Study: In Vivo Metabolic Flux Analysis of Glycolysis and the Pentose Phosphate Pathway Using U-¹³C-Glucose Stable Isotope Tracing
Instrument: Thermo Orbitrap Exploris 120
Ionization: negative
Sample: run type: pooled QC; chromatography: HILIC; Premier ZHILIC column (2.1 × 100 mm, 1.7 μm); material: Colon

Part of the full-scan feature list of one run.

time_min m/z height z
3.37 156.9308 1.8e4 -
3.37 144.8663 2.2e5 -
3.37 104.0128 2.2e5 -
3.37 117.9287 1.8e5 1
3.37 145.0142 1.7e5 1
3.37 98.9490 1.5e5 -
3.37 121.0349 1.3e5 -
3.37 146.8634 1.3e5 -
3.37 143.8684 7.4e4 -
3.37 114.9341 7.1e4 -
3.37 100.9461 6.1e4 -
3.37 126.9051 5.1e4 -
3.37 120.0363 4.5e4 -
3.37 145.8654 3.6e4 -
3.37 149.0461 3.3e4 -
3.37 94.0047 2.7e4 -
3.37 121.0391 2.7e4 -
3.37 124.9880 2.7e4 -
3.37 118.9925 2.4e4 -
3.37 94.0158 2.1e4 -
3.37 148.0266 2.0e4 -
3.37 150.8866 1.9e4 -
3.37 147.8610 1.8e4 -
3.38 84.9512 2.6e5 -
3.38 112.9856 2.0e5 -
3.38 111.0200 1.2e5 -
3.38 126.0309 1.0e5 -
3.38 103.0401 9.7e4 -
3.38 80.9168 7.7e4 -
3.38 78.9189 7.7e4 -
3.38 92.0254 7.6e4 -
3.38 76.0067 2.0e4 -
3.39 119.9470 1.9e5 -
3.39 92.0344 4.1e4 -
3.40 130.0874 2.4e5 -
3.40 119.9473 1.9e5 -
3.40 73.0295 1.5e5 -
3.40 112.9225 1.1e5 -
3.40 121.9441 6.4e4 -
3.40 156.8472 2.8e4 -
3.40 154.8501 2.6e4 -
3.41 112.9856 2.2e5 -
3.41 101.0608 3.8e4 -
3.41 143.9155 2.7e4 -
3.41 123.9021 2.7e4 -
3.42 80.0016 1.8e5 -
3.42 104.0128 9.3e4 -
3.42 109.0157 7.8e4 -
3.42 108.9020 5.4e4 -
3.42 116.9724 4.1e4 -
3.43 130.0873 2.3e5 -
3.43 98.9490 1.1e5 -
3.43 112.0152 7.6e4 -
3.43 135.9209 2.1e4 -
3.43 154.9474 2.1e4 -
3.43 116.0717 2.1e5 -
3.43 75.0087 1.3e5 -
3.43 90.0277 9.9e4 -
3.43 124.0073 3.2e4 -
3.43 89.0281 1.9e4 -
3.44 134.0472 2.4e5 -
3.44 85.0294 2.0e5 -
3.44 113.0244 1.0e5 -
3.44 131.0713 2.9e4 -
3.44 132.0666 2.2e4 -
3.44 120.0166 1.9e4 -
3.47 79.0175 4.2e4 -
3.47 132.9463 2.9e4 -
3.48 108.0315 5.0e4 -
3.49 135.0424 1.6e5 -
3.49 145.0268 1.2e5 1
3.49 142.9752 3.8e4 -
3.50 121.0156 1.3e5 -
3.50 92.0128 5.6e4 -
3.50 109.0156 7.8e4 -
3.50 122.0346 2.6e4 -
3.51 84.9907 1.1e5 -
3.51 112.9227 6.2e4 -
3.52 152.9957 2.7e4 -
3.53 79.0176 3.8e4 -
3.55 98.9490 2.7e4 -
3.57 71.0138 8.9e4 -
3.57 129.0193 5.7e4 -
3.57 120.0166 2.3e4 -
3.57 104.0131 5.9e4 -
3.57 83.0250 4.5e4 -
3.57 159.0774 2.3e4 -
3.57 140.0353 2.2e4 1
3.57 126.9050 1.9e4 -
3.58 88.0404 2.4e5 1
3.58 130.0873 1.9e5 -
3.58 112.9856 1.5e5 -
3.58 115.0513 1.4e5 1
3.58 87.0564 3.1e4 -
3.59 151.0183 1.3e5 -
3.59 85.0295 1.1e5 -
3.59 103.0400 5.6e4 -
3.59 101.0608 3.9e4 -
3.59 120.0166 2.4e4 -
3.59 154.0621 2.1e4 -
3.60 71.0138 9.9e4 -
3.60 90.0277 5.6e4 -
3.60 83.0251 4.7e4 1
3.60 98.0247 3.6e4 -
3.60 76.9700 3.5e4 -
3.60 113.0244 2.9e4 1
3.61 134.0472 2.7e5 1
3.61 128.0353 2.5e5 -
3.61 112.9224 5.9e4 -
3.62 102.0196 5.0e4 1
3.62 87.0087 4.6e4 -
3.63 132.0302 7.0e4 1
3.63 137.0356 2.9e4 1
3.64 73.0295 1.4e5 -
3.64 103.0037 5.1e4 -
3.64 104.0131 4.8e4 -
3.65 102.0560 1.3e5 1
3.65 145.0142 9.0e4 -
3.65 126.9050 5.1e4 -
3.66 129.0193 1.6e5 -
3.66 83.0250 4.4e4 -
3.66 72.9931 3.1e4 -
3.67 98.9490 9.3e4 -
3.67 84.9907 8.5e4 -
3.67 98.0069 5.5e4 -
3.67 101.0608 3.9e4 -
3.68 71.0138 1.3e5 -
3.68 85.0295 1.1e5 -
3.68 145.0267 8.3e4 -
3.68 125.0179 7.6e4 -
3.68 102.0560 7.1e4 -
3.68 112.9225 6.2e4 -
3.69 115.0036 1.1e5 -
3.69 121.0156 9.6e4 -
3.69 133.0142 9.0e4 -
3.69 103.0401 5.3e4 1
3.69 111.0088 3.6e4 -
3.69 100.9461 3.0e4 -
3.70 112.9856 2.0e5 1
3.70 158.9390 1.3e5 -
3.70 135.0424 1.3e5 -
3.70 99.0087 1.0e5 -
3.70 82.9541 5.1e4 -
3.70 80.9168 4.5e4 -
3.70 154.9473 4.4e4 -
3.70 129.0193 2.5e5 1
3.70 103.0403 5.3e4 1
3.70 124.9880 3.0e4 -
3.71 71.0138 2.1e5 -
3.71 103.0037 1.9e5 1
3.71 73.0295 1.5e5 -
3.71 85.0295 1.4e5 1
3.71 114.0560 1.2e5 -
3.71 126.0309 6.1e4 -
3.71 117.9287 5.9e4 -
3.71 132.0666 5.3e4 1
3.71 98.0248 4.6e4 -
3.71 131.0713 4.3e4 -
3.72 96.0203 1.4e5 -
3.72 80.0016 1.2e5 -
3.72 121.0156 1.1e5 -
3.72 74.0247 1.1e5 -
3.72 87.0087 1.1e5 -
3.72 87.0451 4.6e4 1
3.72 106.0284 2.2e4 1
3.73 88.0404 1.2e5 -
3.73 72.9931 7.2e4 -
3.73 104.0131 6.7e4 -
3.73 118.0510 6.4e4 1
3.73 112.9227 5.5e4 -
3.73 85.9996 4.5e4 -
3.74 133.0142 1.9e5 -
3.74 112.9857 1.9e5 -
3.74 84.9907 9.7e4 -
3.74 139.0513 7.2e4 1
3.74 149.0454 1.2e5 -
3.74 134.8946 7.8e4 -
3.75 130.0873 1.8e5 -
3.75 112.9860 1.7e5 -
3.75 108.0315 4.1e4 -
3.76 114.9340 3.3e4 -
3.77 146.9659 1.3e5 -
3.77 98.9490 8.7e4 -
3.77 79.9573 4.5e4 -
3.78 116.0717 1.3e5 -
3.78 80.9168 4.7e4 -
3.78 78.9189 4.3e4 -
3.78 123.9022 2.9e4 -
3.78 75.0087 2.7e5 1
3.78 130.0875 1.9e5 -
3.78 117.9287 7.6e4 -
3.79 80.0016 2.3e5 -
3.79 149.0456 2.1e5 1
3.80 111.0200 9.7e4 -
3.80 129.0557 5.2e4 -
3.80 99.9258 8.3e4 -
3.80 143.9155 4.1e4 -
3.80 100.9335 2.9e4 -
3.80 100.9880 2.0e4 -
3.81 135.8949 1.7e5 -
3.81 73.0295 1.5e5 -
3.81 119.0351 1.2e5 1
3.81 103.0401 5.1e4 -
3.81 148.0504 3.3e4 -
3.82 134.0347 6.7e4 -
3.83 144.0316 2.5e5 -
3.83 112.0153 1.8e5 -
3.83 92.0128 1.7e5 -
3.83 107.0237 1.1e5 -
3.83 106.0285 1.0e5 -
3.83 127.0151 4.8e4 -
3.83 134.0110 1.7e5 -
3.83 123.0186 1.2e5 -
3.83 82.0285 1.1e5 -
3.83 90.0277 6.3e4 -
3.84 119.0236 2.5e5 -
3.84 94.9808 2.2e5 -
3.84 128.0074 1.0e5 -
3.84 111.0088 9.0e4 -
3.84 137.8916 6.4e4 -
3.84 143.0364 5.9e4 -
3.84 134.0234 5.7e4 -
3.85 150.0230 1.5e5 -
3.85 81.9616 8.2e4 -
3.85 126.0310 7.4e4 -
3.85 128.0023 7.1e4 -
3.85 93.9731 5.8e4 -
3.85 72.9931 1.3e5 -
3.85 122.0348 1.2e5 -
3.85 112.9994 1.1e5 -
3.85 90.0097 9.6e4 -
3.85 80.9567 8.8e4 -
3.85 83.0138 7.1e4 -
3.85 121.0394 6.7e4 -
3.85 94.0161 4.7e4 -
3.86 87.0088 2.5e5 -
3.86 147.0299 2.0e5 -
3.86 116.0718 1.8e5 -
3.86 108.0316 1.5e5 -
3.86 97.0281 9.7e4 -
3.86 101.0244 8.7e4 -
3.86 122.0236 8.5e4 -
3.86 93.0095 4.3e4 -
3.86 136.0265 2.1e5 -
3.86 89.0374 1.2e5 -
3.86 92.0254 1.0e5 -
3.86 134.0347 7.9e4 -
3.86 103.0176 7.8e4 -
3.86 86.0247 5.3e4 -
3.87 121.0348 1.9e5 -
3.87 79.0175 1.6e5 -
3.87 120.0206 1.2e5 -
3.87 157.0393 6.9e4 -
3.88 94.0240 7.2e4 -
3.88 94.0047 3.7e4 -
3.89 94.0177 2.8e4 -
3.89 118.0510 2.1e5 -
3.90 127.9967 4.2e4 -
3.90 146.0471 2.1e4 -
3.90 132.0441 1.9e4 -
3.91 127.0014 1.8e5 -
3.91 116.9724 7.1e4 -
3.91 119.0363 5.4e4 -
3.91 82.0038 5.1e4 -
3.91 133.0268 4.9e4 -
3.91 146.0305 2.1e4 -
3.91 122.0190 2.1e4 -
3.91 150.0056 1.9e4 -
3.91 79.0176 1.2e5 -
3.91 158.9392 1.1e5 -
3.92 99.0064 1.8e5 -
3.92 155.0324 3.8e4 -
3.92 123.0314 3.4e4 -
3.92 147.0422 3.1e4 -
3.93 118.9695 2.9e4 -
3.93 97.0393 2.3e4 -
3.93 141.0282 1.2e5 -
3.93 140.9047 7.4e4 -
3.93 133.0392 5.1e4 -
3.93 138.0295 2.4e4 -
3.94 85.0043 2.2e5 -
3.94 72.0091 1.2e5 -
3.95 91.0299 2.0e4 -
3.96 119.9761 1.9e5 -
3.96 122.0347 6.6e4 -
3.96 125.0107 5.1e4 -
3.96 140.9013 2.7e4 -
3.96 140.9309 2.7e4 -
3.96 73.0295 1.6e5 -
3.97 141.0432 2.9e4 -
3.98 142.0166 2.8e4 -
4.00 129.0192 6.5e4 -
4.01 130.0874 1.7e5 -
4.01 143.9914 1.1e5 -
4.01 76.9700 7.2e4 -
4.01 112.9225 4.8e4 -
4.02 75.0087 2.1e5 -
4.02 71.0138 1.1e5 -
4.02 113.0244 2.5e4 -
4.03 80.0016 2.6e5 -
4.03 73.0295 1.6e5 -
4.03 85.0295 1.2e5 1
4.03 104.0128 1.4e5 -
4.03 148.9399 3.4e4 -
4.03 102.0197 3.0e4 -
4.03 109.0120 2.6e4 -
4.04 98.9490 7.5e4 -
4.05 104.0131 1.3e5 -
4.05 112.0153 9.1e4 1
4.05 83.0251 4.9e4 -
4.05 122.0346 4.8e4 -
4.05 126.9051 4.4e4 -
4.05 111.0088 3.2e4 -
4.05 135.0230 2.0e4 -
4.05 156.9908 9.2e4 1
4.05 80.9168 5.4e4 -
4.06 116.0717 1.2e5 -
4.06 114.0561 9.5e4 -
4.06 122.9758 1.9e4 -
4.06 135.9711 1.9e4 -
4.06 114.9205 1.9e4 -
4.07 85.0295 8.4e4 -
4.08 72.9931 7.4e4 -
4.08 105.0193 5.4e4 -
4.08 121.9441 2.7e4 -
4.09 136.0332 1.7e5 -
4.09 114.9340 7.9e4 -
4.09 108.0316 6.5e4 -
4.10 96.0203 2.1e5 -
4.10 112.9856 1.5e5 -
4.10 92.0128 6.9e4 -
4.10 82.9541 4.7e4 -
4.10 156.9445 2.0e4 -
4.11 158.9390 1.8e5 -
4.11 104.0131 1.1e5 -
4.11 119.9470 6.8e4 -
4.11 78.9189 6.7e4 -
4.11 111.0088 4.7e4 -
4.11 123.9021 2.9e4 -
4.12 71.0138 1.9e5 -
4.12 130.0874 1.8e5 -
4.12 85.0294 8.7e4 -
4.12 80.9168 7.0e4 -
4.12 105.0193 5.9e4 -
4.12 114.9493 3.0e4 -
4.13 87.0087 8.3e4 -
4.13 111.0200 8.3e4 -
4.13 117.9287 2.0e5 1
4.13 112.9856 1.6e5 1
4.13 114.9341 1.0e5 -
4.13 154.9473 6.2e4 -
4.13 115.0037 6.1e4 -
4.13 118.9269 5.2e4 -
4.13 98.0248 3.2e4 -
4.15 128.0353 1.6e5 -
4.15 114.0560 9.5e4 -
4.16 134.8946 9.3e4 -
4.16 145.0267 1.3e5 -
4.16 114.0563 8.3e4 -
4.16 149.0455 4.9e4 1
4.17 136.0332 1.8e5 -
4.17 80.9168 6.6e4 -
4.17 72.9931 6.2e4 -
4.17 99.9258 5.9e4 -
4.18 133.0142 1.8e5 -
4.18 141.0113 2.8e4 -
4.19 103.0037 4.5e4 -
4.19 98.0247 3.1e4 -
4.20 129.0193 1.9e5 -
4.20 119.0362 2.3e4 -
4.21 85.0295 1.2e5 -
4.21 111.0200 8.2e4 -
4.21 92.0128 6.7e4 -
4.21 98.0248 3.1e4 -
4.21 103.0175 2.4e4 -
4.22 112.9866 1.3e5 -
4.22 72.9931 1.0e5 1
4.22 144.1029 7.4e4 1
4.22 101.0244 1.2e5 1
4.22 119.0240 8.9e4 -
4.23 73.0295 1.6e5 -
4.23 111.0088 6.5e4 -
4.24 114.0560 9.5e4 -
4.24 92.0344 2.3e4 -
4.24 134.8947 1.8e5 -
4.24 130.0873 1.7e5 -
4.24 136.8916 5.7e4 -
4.24 119.0361 2.4e4 -
4.24 135.8948 2.2e4 -
4.25 116.0717 1.0e5 -
4.25 126.0309 6.3e4 -
4.25 78.9189 5.2e4 -
4.26 117.9287 1.4e5 -
4.26 145.0142 1.3e5 1
4.26 104.0129 1.2e5 -
4.26 103.0037 7.4e4 -
4.26 122.0345 3.8e4 -
4.26 100.9461 3.2e4 -
4.27 129.0193 2.5e5 -
4.27 147.0298 2.4e5 1
